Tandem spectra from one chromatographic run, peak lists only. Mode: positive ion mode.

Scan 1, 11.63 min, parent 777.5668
93.070 4
130.064 4
172.010 4
184.073 22
186.083 6
252.277 3
276.129 3
387.284 10
431.101 4
472.721 4
526.024 4
537.779 3
540.012 4
549.817 4
590.564 3
591.535 4
592.539 4
640.618 3
680.390 4
701.883 5
752.193 3
777.570 100

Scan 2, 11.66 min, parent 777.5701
133.094 2
135.120 3
159.089 3
184.073 14
186.078 3
213.123 3
223.104 2
277.214 3
302.280 2
322.044 3
340.299 2
361.273 3
365.257 2
391.201 4
444.229 3
452.741 3
554.450 3
591.529 5
639.582 3
642.350 2
708.909 3
777.568 100

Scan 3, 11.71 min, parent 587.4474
107.086 5
113.059 5
166.090 5
181.025 5
186.827 5
209.086 5
225.927 6
244.913 5
286.135 9
287.946 5
298.089 5
299.139 100
300.138 28
301.807 5
307.996 5
313.212 6
391.418 5
409.761 5
414.139 5
505.119 5
509.251 5
587.450 95

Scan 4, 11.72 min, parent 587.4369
167.038 3
201.097 3
202.161 3
211.084 3
211.128 3
218.090 3
224.100 3
240.129 3
271.141 4
299.132 45
300.134 18
301.138 3
305.852 4
330.869 3
413.961 3
478.326 3
484.025 3
493.870 3
518.691 3
520.794 4
551.281 3
587.437 100

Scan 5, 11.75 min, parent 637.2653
147.107 14
227.034 3
239.034 5
295.094 8
337.003 40
338.007 5
393.063 39
394.064 9
469.090 11
470.093 5
525.146 35
526.151 13
527.157 7
581.206 100
582.208 37
583.210 5
637.266 27

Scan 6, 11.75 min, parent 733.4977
98.977 2
125.086 2
141.158 2
167.018 2
175.993 3
184.062 71
185.065 8
268.259 2
270.065 2
273.082 2
281.159 2
284.284 2
340.271 3
376.941 2
392.264 4
478.300 2
478.932 3
561.154 2
575.588 3
581.210 3
678.696 2
733.497 100

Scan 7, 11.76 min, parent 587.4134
144.065 4
146.052 4
166.056 3
195.925 4
218.942 3
237.097 3
244.830 3
249.090 4
251.039 3
287.214 4
299.117 10
300.119 4
315.199 5
354.201 3
377.327 3
419.047 3
443.541 3
444.818 4
445.334 3
476.456 4
530.328 3
587.413 100

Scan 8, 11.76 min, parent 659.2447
113.967 4
142.939 3
157.986 3
188.097 3
273.017 3
275.799 3
281.800 3
324.151 4
326.157 4
351.228 3
363.293 3
382.270 3
388.936 3
391.133 5
422.689 3
456.171 3
467.469 3
542.000 3
583.211 3
610.494 3
657.391 3
659.245 100

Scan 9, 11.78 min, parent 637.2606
147.106 12
239.029 7
260.972 4
295.089 5
337.000 42
338.003 6
393.058 54
394.060 7
469.084 12
470.088 4
525.142 42
526.146 12
527.143 4
581.201 100
582.205 36
583.207 8
637.260 30

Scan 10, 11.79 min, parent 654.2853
111.108 8
147.106 9
177.099 7
199.113 8
308.135 8
328.214 7
336.999 27
338.127 8
387.210 7
393.056 23
394.066 12
448.229 8
525.144 33
526.146 8
532.426 8
581.198 100
582.205 39
583.199 16
614.035 7
637.260 52
637.331 10
638.262 26

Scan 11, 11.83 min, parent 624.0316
393.969 3
475.993 4
477.989 6
540.004 15
558.017 3
622.029 100

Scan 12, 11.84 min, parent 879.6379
146.983 5
167.031 7
173.036 5
216.093 5
223.104 5
250.044 5
302.277 5
305.319 6
310.152 8
438.300 6
449.949 5
476.103 6
513.296 5
553.299 5
556.254 6
577.360 7
589.444 5
601.771 5
619.983 7
640.326 6
837.256 5
879.638 100

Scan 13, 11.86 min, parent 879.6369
136.076 5
141.001 5
158.095 5
177.115 6
217.097 5
244.011 4
264.971 6
265.281 5
285.812 4
301.004 6
320.088 5
346.865 4
370.221 4
489.256 5
534.488 5
550.726 6
601.259 5
609.412 5
638.843 5
708.698 5
758.629 5
879.638 100

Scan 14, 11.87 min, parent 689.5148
96.962 4
110.073 8
166.099 5
185.011 4
309.246 5
351.169 4
353.213 4
368.036 4
381.162 4
383.958 5
388.384 4
395.103 4
417.020 4
425.773 4
440.512 4
443.299 4
452.698 4
540.091 4
583.091 4
590.951 4
687.543 4
689.514 100

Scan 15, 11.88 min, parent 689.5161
124.996 3
141.161 2
144.076 2
158.090 3
184.068 3
267.150 3
308.198 4
333.168 2
336.175 4
347.991 3
376.786 3
435.279 3
458.268 2
463.727 2
515.713 2
552.537 3
599.666 3
621.414 2
626.628 3
649.407 2
683.884 3
689.515 100

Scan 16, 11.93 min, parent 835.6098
47.948 5
95.082 5
125.044 5
184.072 40
184.101 5
193.963 5
205.141 5
327.683 5
330.120 5
344.127 5
412.240 5
437.297 4
599.043 5
609.338 5
612.664 5
651.529 5
652.540 5
653.536 7
653.572 7
699.383 5
732.646 5
835.607 100

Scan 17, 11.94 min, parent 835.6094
84.100 4
124.998 4
133.085 3
146.986 4
169.191 5
183.990 4
184.074 34
195.995 4
214.221 4
255.152 4
264.265 4
284.122 4
291.197 4
420.086 4
429.839 4
532.408 4
551.492 7
651.557 4
652.551 4
653.546 6
824.958 3
835.610 100

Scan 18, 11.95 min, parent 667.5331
109.103 17
111.118 14
134.087 14
146.090 12
169.190 13
213.217 27
214.053 12
287.194 12
301.274 15
310.152 15
311.307 13
382.864 14
392.957 13
413.973 14
432.207 13
438.816 12
491.329 12
535.090 12
540.243 12
622.027 100
623.038 22
625.464 12

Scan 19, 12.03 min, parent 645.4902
63.076 5
113.965 6
115.962 7
156.990 6
166.089 6
195.921 10
197.915 8
229.946 5
231.941 6
236.909 5
236.947 9
247.251 5
254.959 9
307.804 5
327.176 5
333.277 5
335.123 5
386.228 6
441.269 8
454.298 7
626.389 5
645.490 100

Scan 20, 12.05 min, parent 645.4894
115.963 4
117.958 3
140.991 3
156.993 3
188.013 3
195.920 4
213.929 8
215.924 6
236.947 4
238.944 4
254.956 3
265.191 3
283.273 4
310.159 3
327.230 4
330.853 3
363.050 3
364.297 3
423.239 3
442.730 3
545.059 3
645.489 100

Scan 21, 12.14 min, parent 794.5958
101.072 4
111.118 5
136.075 4
181.086 5
184.071 100
185.075 18
186.078 5
331.655 5
527.372 4
605.555 10
606.550 8
607.549 4
613.460 7
733.525 5
735.525 5
742.040 4
789.344 5
791.578 43
791.695 8
792.496 5
792.582 27
794.593 11

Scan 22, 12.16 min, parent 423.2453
153.018 44
158.993 86
170.992 88
173.007 98
174.988 100
176.982 69
181.049 31
184.984 31
185.007 48
186.999 39
187.022 32
189.004 62
191.000 34
191.019 30
195.066 33
198.998 31
203.018 29
241.071 31
341.192 44
357.201 36
359.199 31
395.226 29

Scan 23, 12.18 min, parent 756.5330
146.978 34
184.069 100
551.490 8
552.493 7
573.471 13
574.478 5
697.461 8
698.469 4
756.536 14

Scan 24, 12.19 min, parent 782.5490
125.000 4
146.978 95
147.982 5
184.069 100
185.071 5
239.229 8
349.178 5
367.186 4
441.226 6
468.256 5
577.505 28
578.513 17
579.518 5
597.475 6
599.486 56
600.489 32
601.502 9
721.460 7
723.476 52
724.479 22
725.491 7
782.549 68

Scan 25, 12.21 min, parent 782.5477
97.097 6
146.978 100
184.069 70
185.070 4
266.256 3
441.225 4
467.244 6
478.308 6
504.326 4
577.505 21
578.507 14
579.509 7
597.465 3
599.484 49
600.494 16
601.491 6
721.467 4
723.475 38
724.477 12
725.483 7
780.534 5
782.547 57

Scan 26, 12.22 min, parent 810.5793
124.996 3
146.978 15
184.068 100
185.071 9
606.537 3
627.512 11
628.520 5
751.499 9
752.510 4
810.579 14

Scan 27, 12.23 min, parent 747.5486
104.106 3
124.999 5
139.152 4
184.071 100
185.074 14
187.083 3
339.290 4
340.289 4
605.541 10
606.540 7
607.562 5
744.592 6
747.550 99

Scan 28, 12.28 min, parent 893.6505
104.106 4
134.025 4
176.072 4
177.107 5
184.076 4
230.102 5
232.124 4
284.000 5
285.015 4
301.282 5
305.982 5
339.196 4
366.021 5
373.137 4
451.819 4
478.327 4
504.343 4
563.586 4
589.781 5
690.783 5
802.300 5
893.653 100

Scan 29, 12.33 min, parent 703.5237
111.119 4
127.110 4
133.086 5
156.985 4
164.975 4
170.002 4
184.071 33
194.033 6
229.136 4
264.263 4
266.279 4
280.257 4
317.292 5
335.268 4
338.187 14
339.199 4
364.253 4
474.857 4
521.524 4
564.529 6
665.880 4
703.524 100

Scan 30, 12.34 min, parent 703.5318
122.110 5
142.009 4
147.055 4
177.165 5
184.073 47
185.078 6
210.029 4
224.112 5
257.246 5
266.289 5
280.263 4
316.308 4
336.190 6
338.185 8
339.287 10
402.275 4
562.525 5
563.533 4
615.891 4
691.698 4
700.461 5
703.531 100

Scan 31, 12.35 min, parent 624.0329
477.989 6
540.005 13
558.016 5
622.028 100

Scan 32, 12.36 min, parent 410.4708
97.969 8
112.995 8
124.998 15
127.993 8
128.935 8
133.976 9
153.023 10
156.201 9
156.990 11
163.013 10
167.061 8
173.008 12
184.071 13
185.010 22
198.088 8
215.264 10
238.067 8
242.114 8
242.294 11
309.085 8
314.011 9
410.470 100

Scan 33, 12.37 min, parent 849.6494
91.058 3
102.070 4
146.128 3
156.121 3
184.075 14
185.081 4
233.158 3
260.172 3
274.007 4
275.973 4
375.320 3
468.809 3
474.291 3
493.093 4
504.356 9
509.363 4
517.073 4
519.100 3
729.318 3
782.553 4
846.592 4
849.647 100

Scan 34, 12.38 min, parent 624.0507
393.981 4
456.000 3
476.005 3
478.002 5
540.021 15
558.031 4
622.046 100
624.049 3

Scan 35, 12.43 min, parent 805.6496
133.093 5
146.996 7
169.025 5
184.085 42
192.141 5
204.101 6
213.238 5
269.155 5
307.220 5
335.352 5
390.267 6
403.469 5
477.184 4
506.393 7
550.033 5
605.603 5
625.549 6
748.548 5
789.525 7
795.569 5
802.555 4
805.650 100

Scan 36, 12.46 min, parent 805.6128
133.094 3
146.984 3
153.079 4
181.837 3
184.077 39
185.078 7
221.167 3
281.958 4
292.281 3
363.981 4
368.729 3
446.750 3
478.338 4
481.255 3
504.353 6
505.354 4
506.366 4
514.246 3
564.266 3
603.543 3
781.984 3
805.615 100

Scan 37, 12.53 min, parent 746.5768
124.999 6
184.074 100
185.079 7
267.267 3
308.293 5
339.291 5
478.328 3
605.551 30
606.553 19
744.587 4

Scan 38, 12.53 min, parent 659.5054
134.092 8
146.095 9
153.102 13
155.014 8
168.109 9
194.119 9
199.203 10
257.100 8
316.119 9
316.734 9
317.155 8
347.110 8
374.130 9
389.204 8
521.958 8
554.377 9
569.433 9
582.618 9
643.471 8
656.475 10
657.458 9
659.509 100

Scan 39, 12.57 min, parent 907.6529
111.119 6
169.188 5
184.071 7
230.906 5
304.007 5
305.979 10
306.977 8
316.715 6
379.089 6
452.093 6
467.350 5
477.286 7
478.324 7
505.330 5
520.240 5
534.231 5
549.974 6
577.530 5
634.042 6
654.282 5
861.420 6
907.656 100

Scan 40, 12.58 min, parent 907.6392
115.068 5
184.060 5
228.116 5
257.241 10
265.992 6
300.993 4
301.200 5
305.969 11
306.975 9
359.204 6
372.357 6
401.247 4
475.116 5
495.327 5
504.327 5
523.340 5
564.078 5
568.169 5
592.823 5
604.525 5
874.703 5
907.639 100

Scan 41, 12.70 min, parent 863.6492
184.074 14
199.094 5
215.010 5
215.182 5
221.145 11
233.179 5
242.842 5
250.188 5
257.191 6
270.013 5
286.001 7
301.220 5
339.291 5
351.232 5
386.283 5
422.053 6
428.727 5
700.364 5
726.560 5
769.528 5
860.081 5
863.651 100

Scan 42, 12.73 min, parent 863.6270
101.079 11
146.981 10
167.136 10
184.069 27
184.088 10
243.173 12
249.189 12
255.155 9
268.005 11
272.002 10
289.063 11
314.017 10
331.170 15
394.039 11
445.887 11
561.796 12
585.201 10
617.062 10
690.199 12
690.470 11
771.152 10
863.626 100

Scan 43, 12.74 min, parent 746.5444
95.081 7
97.097 5
109.097 5
124.994 7
135.114 5
184.067 100
185.071 8
247.236 7
265.246 8
267.253 6
306.028 4
308.283 12
341.294 6
471.220 4
564.307 4
605.529 97
606.529 41
606.609 4
607.532 12
673.411 4
743.482 4
746.545 6

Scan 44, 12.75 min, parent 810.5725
146.977 16
184.067 100
185.069 8
207.992 9
467.241 4
603.512 4
625.495 5
627.505 4
749.483 6
808.030 3
808.549 11
810.569 15

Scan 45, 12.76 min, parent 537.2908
125.088 7
141.020 8
145.061 7
154.178 7
162.907 8
174.957 8
184.067 8
226.892 10
258.907 7
267.147 8
292.926 7
306.987 8
355.176 8
371.100 9
415.266 8
415.347 8
421.299 9
424.725 9
433.276 8
470.685 8
535.312 11
537.289 100

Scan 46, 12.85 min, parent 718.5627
144.079 5
146.093 5
151.089 5
171.117 8
174.086 5
184.070 100
185.075 7
227.043 5
264.264 9
282.275 7
339.285 13
340.286 6
371.195 6
377.217 5
461.082 5
482.777 5
518.484 8
519.487 6
536.494 9
633.921 5
715.522 6
716.796 7

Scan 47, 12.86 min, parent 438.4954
131.089 11
150.023 11
158.995 17
159.021 10
160.985 15
162.961 10
163.988 10
169.998 24
174.989 10
176.999 14
183.024 10
185.008 21
189.002 10
199.004 10
217.062 10
225.044 13
257.099 10
270.319 12
315.160 10
332.830 10
364.167 10
438.496 100

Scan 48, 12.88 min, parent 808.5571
133.091 4
146.089 4
146.977 31
184.068 100
185.070 6
207.993 10
267.256 4
338.715 4
345.165 4
361.260 7
363.263 4
603.519 10
604.519 11
605.535 5
625.497 26
626.511 9
627.512 9
628.510 4
749.487 15
750.494 5
751.516 5
808.563 30

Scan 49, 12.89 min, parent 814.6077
120.963 3
124.996 4
184.068 100
185.071 13
207.991 17
504.324 4
605.530 7
606.543 4
626.494 3
627.511 4
628.516 4
629.534 7
630.535 6
631.548 3
811.622 3
812.589 5
814.603 7

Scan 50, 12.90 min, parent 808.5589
146.091 4
146.977 24
177.105 5
184.068 100
185.071 7
207.989 7
219.160 4
224.117 5
233.180 6
367.256 5
394.918 5
423.884 5
603.510 8
606.520 5
625.499 24
626.496 8
627.515 10
749.484 17
749.554 6
750.485 9
751.512 6
808.556 25

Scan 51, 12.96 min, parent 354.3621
121.125 6
123.110 6
124.997 15
138.125 5
148.085 6
160.079 6
172.851 7
184.068 30
198.177 5
202.046 7
209.077 5
230.132 6
255.161 5
257.134 5
261.101 5
269.983 7
284.283 44
285.291 9
286.291 6
338.327 6
352.285 8
354.362 100

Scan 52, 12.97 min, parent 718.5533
124.078 8
124.996 9
177.108 4
183.099 4
184.067 100
185.070 13
264.262 8
284.287 6
285.290 5
313.189 4
313.263 5
326.207 4
339.277 4
359.187 5
437.273 3
480.326 4
538.502 9
539.508 5
556.510 6
575.521 3
579.525 5
718.549 5

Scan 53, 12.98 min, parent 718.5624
99.871 3
117.090 4
133.081 6
168.103 4
177.107 5
184.070 100
184.883 4
185.071 11
185.885 4
198.118 3
205.123 3
221.195 3
233.173 3
265.161 3
271.206 4
301.716 4
309.213 3
339.286 4
538.508 6
539.510 5
561.347 4
718.570 8

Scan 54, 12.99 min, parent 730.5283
124.998 3
184.070 100
185.076 10
250.181 3
339.283 4
727.548 3
730.525 5

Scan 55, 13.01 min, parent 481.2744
106.965 9
153.067 10
158.993 8
193.031 9
199.008 16
201.024 9
227.054 8
240.222 9
243.036 9
245.226 8
247.056 9
249.035 8
280.995 10
304.671 11
311.299 9
341.284 8
372.171 10
382.709 9
415.273 10
416.907 10
432.122 8
481.271 100

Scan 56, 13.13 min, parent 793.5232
109.097 10
121.097 8
135.110 7
149.127 7
165.091 7
177.152 8
184.067 100
185.070 33
247.234 8
257.200 6
265.244 13
339.279 17
340.280 7
341.298 16
352.275 13
354.288 17
504.330 6
605.530 99
606.532 86
607.533 23
789.578 7
790.828 7

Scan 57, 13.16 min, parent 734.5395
115.071 5
124.997 8
133.090 6
141.182 5
144.071 8
145.075 5
166.116 5
168.097 5
184.066 100
185.067 10
250.180 5
313.263 7
322.353 6
325.168 5
339.277 6
340.279 8
591.541 5
731.533 9
732.125 7
732.463 6
732.541 8
734.536 11

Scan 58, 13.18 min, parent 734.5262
123.036 4
151.080 4
175.153 4
180.094 5
184.063 100
185.065 14
231.080 4
259.212 4
313.254 6
322.329 5
339.273 6
341.279 6
445.239 6
591.522 4
657.012 4
683.082 5
731.449 10
731.522 8
731.764 5
732.453 5
732.512 5
734.521 8

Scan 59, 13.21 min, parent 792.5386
124.995 5
141.157 5
155.006 8
177.104 5
184.067 100
185.069 11
186.071 12
247.236 5
265.249 11
267.261 5
339.283 11
341.294 9
342.298 5
352.272 15
454.434 5
605.533 100
606.534 36
607.536 15
788.604 5
789.839 6
790.589 6
792.542 7

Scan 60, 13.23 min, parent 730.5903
115.076 14
117.097 12
124.023 11
175.138 18
177.170 12
184.078 93
199.101 17
257.261 15
286.219 20
308.303 13
313.282 16
337.280 17
339.297 100
340.300 26
392.299 14
419.259 13
589.570 13
650.428 12
727.525 71
728.032 16
728.525 42
729.033 40

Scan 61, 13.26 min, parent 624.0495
393.979 3
476.005 4
478.000 6
540.019 14
558.033 5
622.045 100

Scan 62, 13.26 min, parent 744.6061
125.002 9
177.117 4
184.078 100
185.079 8
264.270 4
308.303 4
339.295 5
341.310 4
385.290 4
600.517 4
605.565 18
606.567 8
607.570 3
741.531 6
742.523 3
744.602 11

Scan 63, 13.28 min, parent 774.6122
83.915 4
184.076 100
185.082 8
199.209 4
228.151 4
286.947 4
302.286 4
311.205 4
337.285 6
338.295 4
385.278 4
401.270 4
417.267 6
445.290 4
496.325 4
581.120 4
592.542 5
750.844 7
771.540 12
772.496 5
772.556 7
773.035 5

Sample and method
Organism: Homo sapiens
Instrument: maXis
Run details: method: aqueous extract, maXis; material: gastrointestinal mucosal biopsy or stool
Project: Human dataset
Keywords: Human, Gastrointestinal tract
